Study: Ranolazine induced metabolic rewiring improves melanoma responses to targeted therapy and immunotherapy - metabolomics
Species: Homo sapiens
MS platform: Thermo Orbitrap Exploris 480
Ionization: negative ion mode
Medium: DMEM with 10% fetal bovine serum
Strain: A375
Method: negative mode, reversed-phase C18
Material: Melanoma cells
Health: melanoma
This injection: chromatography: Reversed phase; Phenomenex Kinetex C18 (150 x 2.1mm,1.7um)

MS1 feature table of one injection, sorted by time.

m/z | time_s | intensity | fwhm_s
571.326 | 178 | 8.4e4 | 5
97.328 | 178 | 8.0e4 | 3
838.559 | 178 | 7.4e4 | 8
487.268 | 178 | 5.9e4 | 11
171.139 | 178 | 8.5e4 | 5
618.485 | 178 | 7.2e4 | 3
129.976 | 178 | 5.5e4 | 4
470.261 | 178 | 3.5e5 | 6
158.912 | 178 | 7.1e4 | 19
243.087 | 178 | 5.4e4 | 2
429.213 | 179 | 5.6e5 | 1
305.249 | 179 | 1.1e5 | 2
513.365 | 179 | 6.6e4 | 13
309.174 | 179 | 6.4e4 | 6
106.041 | 179 | 6.3e5 | 2
389.325 | 179 | 3.8e5 | 3
392.309 | 179 | 1.9e5 | 6
122.976 | 179 | 1.4e5 | 15
612.385 | 179 | 7.2e4 | 5
427.200 | 179 | 1.7e5 | 1
152.002 | 179 | 1.2e5 | 2
160.911 | 179 | 9.2e4 | 6
331.265 | 179 | 9.0e4 | 1
449.258 | 179 | 7.6e4 | 2
398.258 | 179 | 7.2e4 | 8
677.449 | 179 | 6.7e4 | 6
367.269 | 179 | 6.5e4 | 4
299.259 | 179 | 6.1e4 | 3
84.028 | 179 | 5.7e4 | 5
642.576 | 179 | 5.4e4 | 3
85.030 | 179 | 5.4e4 | 6
378.284 | 179 | 5.4e4 | 4
127.001 | 180 | 4.6e5 | 12
227.398 | 180 | 2.7e5 | 2
390.278 | 180 | 7.2e4 | 4
160.937 | 180 | 6.1e4 | 5
91.312 | 180 | 5.6e4 | 2
102.957 | 181 | 7.0e4 | 11
240.077 | 181 | 6.2e4 | 8
891.577 | 181 | 5.7e4 | 2
